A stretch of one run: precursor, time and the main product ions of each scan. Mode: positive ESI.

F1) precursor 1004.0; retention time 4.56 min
strong (>30%): 944.0
medium (5-30%): 120.1 138.1 143.1 185.2 245.1 277.1 340.1 347.7 420.3 604.8 742.7 760.2 812.8 856.6 918.6 935.7 936.8

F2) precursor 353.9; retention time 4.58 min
strong (>30%): 171.0 201.5 212.9 234.9 236.2 255.9 260.9 264.9 270.9 277.4 282.8 290.9 290.9 291.4 291.9 294.9 322.9 351.9

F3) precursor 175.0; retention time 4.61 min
strong (>30%): 107.0 118.0 122.9 125.0 126.0 127.0 127.9 128.9 134.9 139.0 140.0 141.0 153.0 157.0 159.0 163.0 171.0 175.0

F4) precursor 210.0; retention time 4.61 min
strong (>30%): 98.0 107.0 112.0 116.0 118.9 120.9 122.9 134.0 134.9 141.0 143.0 143.5 155.0 160.0 172.9 177.0 196.9 208.1

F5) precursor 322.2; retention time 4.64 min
strong (>30%): 100.0 109.1 164.0 175.0 194.9 195.1 205.9 233.9 236.9 237.9 241.4 242.9 244.9 266.9 291.4 293.9 314.9 318.9

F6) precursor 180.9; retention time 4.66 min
strong (>30%): 101.9 123.0 134.9 141.0 152.0 165.0 170.0 171.0 173.5 177.0
medium (5-30%): 95.0 98.0 116.9 118.9 124.0 139.0 159.0 169.9

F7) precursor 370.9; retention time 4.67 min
strong (>30%): 163.9 216.1 230.9 231.9 284.5 289.9 293.5 299.6 304.9 306.4 306.9 308.9 330.4 338.9 343.7 345.9 354.9 355.1

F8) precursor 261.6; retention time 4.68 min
strong (>30%): 200.9 218.9 219.9 237.0 242.9
medium (5-30%): 134.0 140.5 164.0 185.1 197.1 202.9 203.9 212.0 222.9 226.9 238.9 255.0 255.0

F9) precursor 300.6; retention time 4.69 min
strong (>30%): 180.0 252.6
medium (5-30%): 135.1 169.6 171.1 196.6 197.0 211.6 230.7 230.8 233.9 234.7 244.1 261.6 261.9 262.4 280.1 290.9

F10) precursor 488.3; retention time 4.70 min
strong (>30%): 488.3
medium (5-30%): 276.9 280.9 294.9 297.9 312.9 313.9 324.3 325.9 330.9 330.9 352.8 365.9 370.9 385.8 413.3 470.3 483.9

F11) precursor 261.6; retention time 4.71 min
strong (>30%): 200.9 218.9 236.9
medium (5-30%): 99.0 116.0 125.0 134.0 163.0 177.0 206.9 210.9 227.8 227.9 238.0 238.4 240.9 252.4 260.0

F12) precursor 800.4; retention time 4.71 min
strong (>30%): 150.1 205.1 220.6 229.2 232.9 345.2 440.7 486.2 509.2 551.8 630.3 643.7 646.2 666.8 677.6 704.2 704.3 710.9

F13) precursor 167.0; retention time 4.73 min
strong (>30%): 89.0 107.0 111.1 116.9 125.0 134.0 153.0 157.0
medium (5-30%): 89.0 121.0 135.0

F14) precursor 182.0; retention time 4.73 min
strong (>30%): 98.0 100.9 102.0 107.0 110.9 116.0 116.9 117.0 123.0 123.1 125.0 128.0 141.0 149.0 157.0 159.0 173.0 177.0

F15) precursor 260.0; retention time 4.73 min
strong (>30%): 143.0 192.9 199.9 200.9 210.0 215.0 218.9 234.9 236.9 248.9 252.9 255.0
medium (5-30%): 191.9 194.9 195.9 198.9 211.9 249.9

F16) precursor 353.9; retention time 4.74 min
strong (>30%): 194.9 196.9 212.9 248.9 251.4 251.9 252.4 252.9 255.4 266.9 269.9 270.5 277.9 291.6 291.9 298.9 304.4 332.9

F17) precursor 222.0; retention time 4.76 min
strong (>30%): 101.9 116.9 123.0 134.9 141.0 147.0 153.0 159.0 177.0 191.0 194.9
medium (5-30%): 116.0 157.0 173.9 181.0 183.9 185.0 209.0

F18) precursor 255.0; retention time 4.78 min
strong (>30%): 95.1 134.9 140.9 148.9 158.9 160.9 174.9 184.1 185.9 199.9 201.9 217.9 232.9 233.0 234.9 237.0 240.8 244.4

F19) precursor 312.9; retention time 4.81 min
strong (>30%): 140.9 206.9 224.9 225.9 226.4 232.9 236.9 242.9 246.9 260.9 261.9 269.9 276.9 278.9 291.9 296.9 300.9 308.9

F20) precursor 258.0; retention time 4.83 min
strong (>30%): 107.0 116.0 143.0 153.0 182.9 200.9 201.0 202.0 205.9 216.9 218.9 219.9 221.9 233.9 234.9 236.9 253.4 255.0

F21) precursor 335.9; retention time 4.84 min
strong (>30%): 99.0 230.9 248.9 253.0 267.4 271.1 276.9 279.4 285.4 294.9 295.9 308.9 309.9 312.9 313.9 328.9 329.9 331.9

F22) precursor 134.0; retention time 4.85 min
strong (>30%): 95.6 98.0 106.1 107.0 107.1 108.0 111.0 116.9 120.9 121.1 124.0 126.0 134.1

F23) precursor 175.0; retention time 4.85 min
strong (>30%): 116.9 139.0 157.0
medium (5-30%): 101.0 118.4 122.9 132.0 132.1 134.0 134.9 140.0 145.6 150.0 153.0 155.0 158.0 159.0 175.0

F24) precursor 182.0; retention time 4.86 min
strong (>30%): 98.0 98.0 101.9 107.0 116.9 122.9 134.9 136.9 141.0 142.0 143.0 151.0 159.0 169.5 171.0 175.0 178.0
medium (5-30%): 120.9

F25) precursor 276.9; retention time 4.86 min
strong (>30%): 48.4 134.9 153.0 192.9 203.1 212.9 213.9 221.9 222.6 222.9 224.4 228.0 231.0 235.0 237.0 243.4 254.9 268.4

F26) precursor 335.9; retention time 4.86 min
strong (>30%): 101.9 149.0 174.9 238.9 246.4 250.9 256.9 258.9 260.9 264.4 274.9 278.9 279.9 287.0 293.9 294.9 295.9 296.9

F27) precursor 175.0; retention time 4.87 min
strong (>30%): 98.0 116.9 117.1 122.0 123.0 134.0 134.9 138.9 139.0 141.0 143.0 153.0 157.0 158.0 159.0 164.0 175.0 175.0

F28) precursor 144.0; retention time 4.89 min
strong (>30%): 104.0 107.0 116.0 117.9 117.9 125.0 132.0 134.0 141.0
medium (5-30%): 98.9

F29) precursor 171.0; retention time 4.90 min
strong (>30%): 88.0 89.0 98.0 116.9 118.9 120.5 134.0 134.9 135.9 139.0 141.0 145.0 153.0 154.1 157.0 164.0
medium (5-30%): 99.5 117.1

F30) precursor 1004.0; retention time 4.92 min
strong (>30%): 283.2 412.6 594.3 944.0
medium (5-30%): 286.2 302.1 313.2 366.2 553.0 817.6 823.7 830.9 849.1 857.7 945.0 945.1 948.2 986.5

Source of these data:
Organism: Homo sapiens
Instrument: maXis
Preparation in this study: Mucus samples analysed by UPLC-MS/MS on a maXis QTOF instrument.
Material: sinus mucus
Study: CF sinusitis samples
